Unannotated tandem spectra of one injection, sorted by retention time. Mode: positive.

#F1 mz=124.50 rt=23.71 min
DOMINANT (>70%):
122.096
MAJOR (30-70%):
108.078,107.066,73.064,93.059,60.045,109.013,106.066,120.049,120.078,95.041,77.038
MINOR (10-30%):
65.036,114.090

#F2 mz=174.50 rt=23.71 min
DOMINANT (>70%):
158.155
MAJOR (30-70%):
170.096
MINOR (10-30%):
158.097,149.025,102.093,120.046,156.085,159.156,89.065,73.067
TRACE (<10%):
123.082,165.118,162.128,163.119

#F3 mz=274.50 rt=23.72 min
DOMINANT (>70%):
149.024
MINOR (10-30%):
95.085,263.245,205.092,123.120,71.086,269.210,79.052
TRACE (<10%):
109.103,69.072,67.055,57.069,217.187

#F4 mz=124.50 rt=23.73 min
DOMINANT (>70%):
122.098,106.069,108.081
MAJOR (30-70%):
109.011,103.056,93.058,65.039,72.081,121.088,100.076,73.064,67.054,120.079,60.046

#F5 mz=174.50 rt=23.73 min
DOMINANT (>70%):
158.155
MINOR (10-30%):
135.118,163.143,102.094,149.021,57.071,162.086,159.096,152.114,149.123
TRACE (<10%):
159.160,97.105,172.112,59.049

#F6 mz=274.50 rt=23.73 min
DOMINANT (>70%):
149.023
MINOR (10-30%):
171.104,159.115,81.067,95.084
TRACE (<10%):
251.201,177.119,167.112,165.128,97.097,150.027,123.112

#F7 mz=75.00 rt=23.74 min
DOMINANT (>70%):
60.043
MINOR (10-30%):
69.040,70.065,72.077,59.046
TRACE (<10%):
53.039,51.027,61.043

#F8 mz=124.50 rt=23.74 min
DOMINANT (>70%):
122.104,108.082,73.063
MAJOR (30-70%):
60.044,109.076,91.053,106.064,72.081,65.040,78.034,77.039,121.084,93.058,92.053

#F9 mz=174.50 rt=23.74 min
DOMINANT (>70%):
158.151
MINOR (10-30%):
149.022,157.089,135.112,163.137,93.062,152.140,73.064,159.154,158.098,118.064,167.117
TRACE (<10%):
80.048,122.089

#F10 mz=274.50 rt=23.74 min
DOMINANT (>70%):
149.021
MINOR (10-30%):
67.056
TRACE (<10%):
81.072,153.135,149.131,147.113,99.078,55.052

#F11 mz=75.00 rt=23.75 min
DOMINANT (>70%):
60.045
MAJOR (30-70%):
59.055
MINOR (10-30%):
69.044,53.039,61.033,72.046
TRACE (<10%):
58.069,57.030,55.053,52.032,72.080,58.027,65.039,61.048

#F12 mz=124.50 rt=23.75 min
DOMINANT (>70%):
109.085,122.098,109.013,73.067,106.064
MAJOR (30-70%):
91.053,77.040,114.095,95.042,108.079,105.061,93.054,60.046,102.094

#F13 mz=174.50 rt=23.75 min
DOMINANT (>70%):
158.153
MINOR (10-30%):
149.024,161.122,152.144,102.088,170.096,163.130,158.096,135.108,159.154,151.126,150.104
TRACE (<10%):
121.094,67.053

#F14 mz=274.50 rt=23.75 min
DOMINANT (>70%):
149.026
MINOR (10-30%):
137.126,135.121,263.235,209.152
TRACE (<10%):
79.057,155.109,153.089

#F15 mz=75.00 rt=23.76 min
DOMINANT (>70%):
60.045
MINOR (10-30%):
59.055,56.051,69.047
TRACE (<10%):
70.069,53.043,58.031,72.047,72.081,51.022

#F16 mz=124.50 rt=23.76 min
DOMINANT (>70%):
122.098,107.071
MAJOR (30-70%):
60.045,100.078,73.068,81.073,93.057,91.054,77.038,103.052,72.079
MINOR (10-30%):
109.011,106.068,110.063

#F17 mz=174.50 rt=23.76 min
DOMINANT (>70%):
158.150
MINOR (10-30%):
158.097,102.087,135.102,57.067,151.095,150.118
TRACE (<10%):
172.094,93.063,159.158,157.096,152.143,73.067,121.094

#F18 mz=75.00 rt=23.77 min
DOMINANT (>70%):
60.044
MINOR (10-30%):
59.055,59.864
TRACE (<10%):
72.045,72.076,55.054,58.066,53.038

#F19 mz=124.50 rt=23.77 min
DOMINANT (>70%):
108.081,106.064,73.064
MAJOR (30-70%):
60.042,107.072,122.096,93.058,77.038
MINOR (10-30%):
120.081,110.060,109.081,91.050,118.063,110.085

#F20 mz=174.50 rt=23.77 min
DOMINANT (>70%):
158.153
MAJOR (30-70%):
102.091
MINOR (10-30%):
149.024,171.093,152.140,115.056,131.089,170.100,158.098,159.155,146.064,80.046,73.064
TRACE (<10%):
172.092

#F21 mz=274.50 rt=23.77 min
DOMINANT (>70%):
149.021
MINOR (10-30%):
245.237,95.085,150.028,121.101
TRACE (<10%):
55.056,197.123,161.132,57.068

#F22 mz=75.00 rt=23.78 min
DOMINANT (>70%):
60.044
MINOR (10-30%):
56.053
TRACE (<10%):
65.038,61.042,58.027,67.055,52.029

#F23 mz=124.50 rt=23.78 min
DOMINANT (>70%):
122.095
MAJOR (30-70%):
109.012,108.083,73.065,106.066,77.038,93.061
MINOR (10-30%):
65.039,60.047,109.081,100.073,61.048,59.052,120.081

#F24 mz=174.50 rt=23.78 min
DOMINANT (>70%):
158.158
MINOR (10-30%):
149.026,170.097,172.099,117.054,59.051
TRACE (<10%):
161.134,74.072,158.098,156.088,91.055,159.164,151.099,149.119

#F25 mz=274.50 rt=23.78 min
DOMINANT (>70%):
149.021
MINOR (10-30%):
256.307,81.067,97.099,150.025
TRACE (<10%):
69.065

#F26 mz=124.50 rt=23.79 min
DOMINANT (>70%):
122.101
MAJOR (30-70%):
60.045,108.084,109.079,106.065,121.087,72.081,100.079
MINOR (10-30%):
77.035,91.056,109.013,107.058,94.067,65.039

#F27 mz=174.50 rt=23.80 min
DOMINANT (>70%):
158.154
MAJOR (30-70%):
152.143
MINOR (10-30%):
159.155,135.099,163.124,81.071,172.093,55.056,149.025,102.091,135.049
TRACE (<10%):
77.041,156.072,172.114

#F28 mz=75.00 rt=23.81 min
DOMINANT (>70%):
60.043
MAJOR (30-70%):
59.061
MINOR (10-30%):
65.039
TRACE (<10%):
69.042,70.064,53.040

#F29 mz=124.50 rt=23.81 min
DOMINANT (>70%):
122.097,60.044,106.071,73.066
MAJOR (30-70%):
109.077,120.083,111.084,91.054,107.075,108.080,72.080,109.011,94.065,93.057

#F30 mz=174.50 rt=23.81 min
DOMINANT (>70%):
158.153
MINOR (10-30%):
158.091,147.080,133.102,170.108,102.092,149.027
TRACE (<10%):
157.089,69.068,156.088,55.055,135.118,130.065,117.092

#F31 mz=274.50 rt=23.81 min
DOMINANT (>70%):
149.021
MINOR (10-30%):
97.110,149.140,173.132,150.028,251.198,123.114,135.079,125.097,261.232
TRACE (<10%):
81.066,137.133,57.068,119.086

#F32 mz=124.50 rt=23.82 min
DOMINANT (>70%):
122.099,121.093,120.080
MAJOR (30-70%):
107.073,60.044,77.039,106.069,100.082,108.080,89.060
MINOR (10-30%):
93.054,67.043,110.059,109.080

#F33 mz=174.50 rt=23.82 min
DOMINANT (>70%):
158.153
MAJOR (30-70%):
158.094,163.128
MINOR (10-30%):
149.020,89.057,73.059,146.076,162.126,157.084,93.065,121.085
TRACE (<10%):
159.088,77.037,170.097

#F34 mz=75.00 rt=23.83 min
DOMINANT (>70%):
60.045
MINOR (10-30%):
61.041,59.050,58.030,70.067
TRACE (<10%):
72.082,59.066,51.023,58.069

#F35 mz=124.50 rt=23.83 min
DOMINANT (>70%):
72.078,122.097,109.010
MAJOR (30-70%):
60.043,107.066,110.056,108.080,122.066,106.064,100.075,65.038
MINOR (10-30%):
59.049,77.038,78.031

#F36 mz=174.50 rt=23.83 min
DOMINANT (>70%):
158.149
MAJOR (30-70%):
165.137,169.070
MINOR (10-30%):
159.154,158.091,149.017,79.055,135.108,59.048,162.129,150.035,109.070,102.094,170.099

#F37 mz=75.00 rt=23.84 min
DOMINANT (>70%):
60.043
TRACE (<10%):
53.037,60.081,72.081,65.042,61.040,70.065,59.050,69.044,67.050,58.064,58.028

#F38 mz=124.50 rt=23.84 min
DOMINANT (>70%):
122.094,109.077
MAJOR (30-70%):
72.081,108.078,100.068,107.055,60.045,110.048,79.050
MINOR (10-30%):
68.979,121.087,110.082,103.953,102.087

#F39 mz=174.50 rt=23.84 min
DOMINANT (>70%):
158.155
MAJOR (30-70%):
159.162
MINOR (10-30%):
152.143,164.149,168.071,149.114,135.115
TRACE (<10%):
170.104,59.052,131.070,81.072,120.080,158.096,109.068

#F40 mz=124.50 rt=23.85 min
DOMINANT (>70%):
108.080,109.084,72.078,122.095,107.073,106.063
MAJOR (30-70%):
60.044,73.063,93.057,79.053,65.040,121.091
MINOR (10-30%):
80.049,77.039

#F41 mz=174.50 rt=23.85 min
DOMINANT (>70%):
158.154
MINOR (10-30%):
163.130,135.101,136.024,170.094,131.084
TRACE (<10%):
159.154,156.080,172.106,157.089,152.144,115.051,91.053,158.096

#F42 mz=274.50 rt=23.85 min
DOMINANT (>70%):
149.022
MAJOR (30-70%):
109.099,245.224
MINOR (10-30%):
261.219,81.071,67.052,123.077,151.109,121.023,97.096
TRACE (<10%):
179.141,69.071,93.058

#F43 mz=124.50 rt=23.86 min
DOMINANT (>70%):
122.097,60.044
MAJOR (30-70%):
108.081,93.059,115.056
MINOR (10-30%):
107.074,106.069,65.039,114.093,78.039,69.067,121.090,109.080,79.054

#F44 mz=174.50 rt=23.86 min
DOMINANT (>70%):
158.156
MAJOR (30-70%):
158.097,152.140
MINOR (10-30%):
159.097,93.061,151.107,135.099,57.071,83.088,73.065,71.054,149.023
TRACE (<10%):
131.083,60.045

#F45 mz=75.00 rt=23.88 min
DOMINANT (>70%):
60.044
MAJOR (30-70%):
59.059
MINOR (10-30%):
61.045,59.049,69.046,58.028,67.048
TRACE (<10%):
72.046,53.040

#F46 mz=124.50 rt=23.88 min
DOMINANT (>70%):
122.095
MAJOR (30-70%):
108.081,120.052,79.050,65.038,73.063
MINOR (10-30%):
67.055,61.041,80.056,72.081,109.074,110.017,109.015,56.049

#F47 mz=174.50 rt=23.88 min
DOMINANT (>70%):
158.155
MAJOR (30-70%):
152.135
MINOR (10-30%):
159.156,170.082,158.091,149.027,155.063,59.046,102.089
TRACE (<10%):
143.067,107.081,73.063

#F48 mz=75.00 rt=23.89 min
DOMINANT (>70%):
60.045
MAJOR (30-70%):
61.040
MINOR (10-30%):
69.042,53.039
TRACE (<10%):
50.013,56.050

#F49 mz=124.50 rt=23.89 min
DOMINANT (>70%):
122.096,108.078,72.082,106.062
MAJOR (30-70%):
109.078,115.052,65.038,69.070,93.056
MINOR (10-30%):
60.041,121.086,118.066,114.093,80.045

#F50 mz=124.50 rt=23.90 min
DOMINANT (>70%):
73.066
MAJOR (30-70%):
122.096,60.044,77.037,121.076,65.037,93.052,106.061,94.062,109.014
MINOR (10-30%):
81.062,80.048,79.046,72.079

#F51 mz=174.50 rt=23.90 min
DOMINANT (>70%):
158.154
MAJOR (30-70%):
149.021,172.088
MINOR (10-30%):
156.072,158.097,105.066,93.052,67.056
TRACE (<10%):
74.063,153.088,135.116,55.052,73.064,152.144

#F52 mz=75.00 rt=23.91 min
DOMINANT (>70%):
60.042
MAJOR (30-70%):
59.054
MINOR (10-30%):
58.030,70.063
TRACE (<10%):
51.022,55.055

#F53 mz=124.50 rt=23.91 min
DOMINANT (>70%):
72.081,108.079
MAJOR (30-70%):
106.065,80.050,122.094,67.055,109.011,65.037,60.045,120.080,114.094
MINOR (10-30%):
74.067,109.078,103.046

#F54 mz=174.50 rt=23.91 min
DOMINANT (>70%):
158.154
MINOR (10-30%):
169.078,151.113,119.055,105.075,172.119,161.121,158.103,143.075
TRACE (<10%):
67.057,93.064,121.107,102.096,57.069

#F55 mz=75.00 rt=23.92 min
DOMINANT (>70%):
60.044
MAJOR (30-70%):
59.057
MINOR (10-30%):
70.061,69.045,53.033
TRACE (<10%):
72.041

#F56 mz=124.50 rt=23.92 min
DOMINANT (>70%):
122.099,114.093
MAJOR (30-70%):
106.067,108.084,72.082,91.051,65.039,77.041
MINOR (10-30%):
81.075,60.044,93.057,83.089,107.054,61.046

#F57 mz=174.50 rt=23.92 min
DOMINANT (>70%):
158.155,149.023
MAJOR (30-70%):
130.062,135.104,156.085
MINOR (10-30%):
55.058,95.086,163.143,158.106,132.085,122.096,57.072,91.057
TRACE (<10%):
170.047

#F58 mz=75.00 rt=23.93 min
DOMINANT (>70%):
60.043
MAJOR (30-70%):
59.060,70.063,72.041
MINOR (10-30%):
53.039,72.078,58.028,55.053,51.025
TRACE (<10%):
52.999

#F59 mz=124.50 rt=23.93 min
DOMINANT (>70%):
122.097
MAJOR (30-70%):
60.042,72.081,107.070,106.067,108.078,51.025,65.036,105.054,66.037
MINOR (10-30%):
114.090,109.077,92.050,73.063

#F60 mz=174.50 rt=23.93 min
DOMINANT (>70%):
158.154
MAJOR (30-70%):
135.113
MINOR (10-30%):
172.103,163.043,153.147,149.023,159.153,157.089,103.079
TRACE (<10%):
167.108,152.146,137.100,102.096,158.093

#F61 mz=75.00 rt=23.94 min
DOMINANT (>70%):
60.045
MINOR (10-30%):
59.047,59.064
TRACE (<10%):
72.044,60.080,56.048

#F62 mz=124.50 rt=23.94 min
DOMINANT (>70%):
122.075
MAJOR (30-70%):
60.043,107.072,65.040,101.077,77.037,122.096,106.062,73.065,67.048
MINOR (10-30%):
117.066,114.091,108.079,72.081

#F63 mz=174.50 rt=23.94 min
DOMINANT (>70%):
158.152
MINOR (10-30%):
158.091,135.100,117.060,73.069,170.091,165.133,137.099,132.086,149.019
TRACE (<10%):
171.100,69.072,157.076,152.135

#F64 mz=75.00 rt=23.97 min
DOMINANT (>70%):
60.044
MAJOR (30-70%):
59.058
MINOR (10-30%):
61.037,53.039
TRACE (<10%):
72.043,72.083,70.064,69.040,65.035,58.064,55.055

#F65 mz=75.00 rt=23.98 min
DOMINANT (>70%):
60.046
MAJOR (30-70%):
59.061
MINOR (10-30%):
51.021,59.042,69.044,53.038,72.080,70.063
TRACE (<10%):
55.056,56.050

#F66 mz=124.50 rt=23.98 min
DOMINANT (>70%):
122.096
MAJOR (30-70%):
106.064,103.048,93.061
MINOR (10-30%):
108.081,60.045,77.038,110.084,100.071,81.069,58.027,72.082,80.048,79.057

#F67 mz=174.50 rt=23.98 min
DOMINANT (>70%):
158.155
MINOR (10-30%):
152.148,55.053,133.098,158.099,149.027,109.089,93.069,91.053,73.064,159.161,135.107
TRACE (<10%):
107.079,105.072

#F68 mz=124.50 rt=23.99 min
DOMINANT (>70%):
122.102
MAJOR (30-70%):
72.081,60.045,77.037,108.083
MINOR (10-30%):
109.078,107.066,59.048,51.024,104.052
TRACE (<10%):
93.056,95.052,84.077,55.052

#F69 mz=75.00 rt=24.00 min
DOMINANT (>70%):
60.043
MINOR (10-30%):
61.044,59.059,56.051
TRACE (<10%):
72.079,59.045

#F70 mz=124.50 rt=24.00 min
DOMINANT (>70%):
121.085,122.095,108.077,72.083,91.057
MAJOR (30-70%):
73.062,60.044,59.049,110.059,109.007,83.058,80.048,109.080,58.033

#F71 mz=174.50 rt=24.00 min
DOMINANT (>70%):
158.152
MAJOR (30-70%):
172.095,149.023
MINOR (10-30%):
102.088,135.049,159.157,158.085,120.082
TRACE (<10%):
152.149,65.037,121.079,73.066,69.069,156.081

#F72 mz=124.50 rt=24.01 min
DOMINANT (>70%):
122.096,108.080
MAJOR (30-70%):
103.052,109.001
MINOR (10-30%):
60.045,109.075,77.038,53.037,65.036,59.049,107.076,79.053,67.058
TRACE (<10%):
93.053

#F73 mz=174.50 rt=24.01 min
DOMINANT (>70%):
158.154
MAJOR (30-70%):
158.092
MINOR (10-30%):
149.022,172.105,170.089,96.087,73.065
TRACE (<10%):
155.107,152.149,130.068,102.084

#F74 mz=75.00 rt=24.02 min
DOMINANT (>70%):
60.045
MINOR (10-30%):
58.065,70.067,69.047
TRACE (<10%):
53.005,53.034

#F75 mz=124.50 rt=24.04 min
DOMINANT (>70%):
122.095
MAJOR (30-70%):
106.064,59.049,77.036,60.042,73.058,81.065
MINOR (10-30%):
120.077,72.078,108.081,93.057,78.030,55.056,65.035

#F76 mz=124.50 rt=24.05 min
DOMINANT (>70%):
65.040
MAJOR (30-70%):
106.070,93.058,107.072,122.095,109.011,108.083
MINOR (10-30%):
109.080,73.065,72.084,60.047,89.063
TRACE (<10%):
120.079,110.070

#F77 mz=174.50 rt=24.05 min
DOMINANT (>70%):
158.152
MAJOR (30-70%):
163.123
MINOR (10-30%):
115.069,156.084,107.071,172.121,163.036,158.090
TRACE (<10%):
59.050

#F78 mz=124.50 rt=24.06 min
DOMINANT (>70%):
122.092
MAJOR (30-70%):
109.092,121.088
MINOR (10-30%):
120.081,107.073,104.064,65.037,100.078,60.045,80.050,72.085,59.050
TRACE (<10%):
92.052,91.053

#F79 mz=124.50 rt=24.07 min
DOMINANT (>70%):
122.100,109.078
MINOR (10-30%):
67.051,77.036,53.036,108.078,92.048,78.034,65.038,109.007,60.047
TRACE (<10%):
106.063,93.058

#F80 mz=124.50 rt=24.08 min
DOMINANT (>70%):
108.085,72.082
MAJOR (30-70%):
73.070,122.096,120.082,60.050
MINOR (10-30%):
110.066,92.046,91.054,107.074,77.041
TRACE (<10%):
70.064,59.050,55.055

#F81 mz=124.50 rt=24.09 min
DOMINANT (>70%):
122.090,120.080
MAJOR (30-70%):
107.073,108.082,60.046,121.077,93.061
MINOR (10-30%):
77.037,73.066,109.078,72.082,67.040,65.036
TRACE (<10%):
59.052

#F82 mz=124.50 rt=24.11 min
DOMINANT (>70%):
60.043,72.079,110.064,65.040
MAJOR (30-70%):
77.038,121.079,108.084,109.074,73.064,86.059,79.054
MINOR (10-30%):
118.068,92.044,62.930

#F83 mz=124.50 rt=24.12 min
DOMINANT (>70%):
108.078,122.099,114.089
MAJOR (30-70%):
73.066,107.073,67.040,109.079,106.063
MINOR (10-30%):
115.055,60.044,72.079,69.067
TRACE (<10%):
55.052

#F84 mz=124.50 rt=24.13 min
DOMINANT (>70%):
107.075
MAJOR (30-70%):
55.057,122.094
MINOR (10-30%):
103.053,91.053,59.050

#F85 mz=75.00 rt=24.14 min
DOMINANT (>70%):
60.044
MINOR (10-30%):
59.056,72.083,70.064
TRACE (<10%):
72.043,69.042

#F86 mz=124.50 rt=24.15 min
DOMINANT (>70%):
108.078
MAJOR (30-70%):
109.012,77.043,73.060
MINOR (10-30%):
67.041,121.082,121.107,91.054,60.045,120.079,92.050
TRACE (<10%):
65.037,53.036

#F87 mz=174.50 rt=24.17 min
DOMINANT (>70%):
158.156
MAJOR (30-70%):
163.148,152.152
MINOR (10-30%):
71.051,81.070
TRACE (<10%):
55.054

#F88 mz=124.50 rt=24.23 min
DOMINANT (>70%):
122.095,108.076,72.081
MAJOR (30-70%):
79.053,100.076,103.960
MINOR (10-30%):
80.049,106.065,92.047,78.038,51.022

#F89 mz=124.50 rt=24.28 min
DOMINANT (>70%):
108.078,122.095,106.066
MAJOR (30-70%):
78.039,93.063
MINOR (10-30%):
60.043,110.057,109.008,91.049,79.055,77.038
TRACE (<10%):
65.039

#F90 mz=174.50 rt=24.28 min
DOMINANT (>70%):
158.151
MAJOR (30-70%):
163.139
MINOR (10-30%):
121.097,135.121,74.061,159.157,149.023
TRACE (<10%):
102.094,158.099,69.070,67.053,91.055

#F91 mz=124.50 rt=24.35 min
DOMINANT (>70%):
93.059,60.042,122.095,120.078
MAJOR (30-70%):
72.082,73.066
MINOR (10-30%):
106.065,59.048

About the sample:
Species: Homo sapiens
Mass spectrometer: TripleTOF 5600+
Clinical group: NASH without carcinoma
Material: serum
Method: SWATH positive mode
Project: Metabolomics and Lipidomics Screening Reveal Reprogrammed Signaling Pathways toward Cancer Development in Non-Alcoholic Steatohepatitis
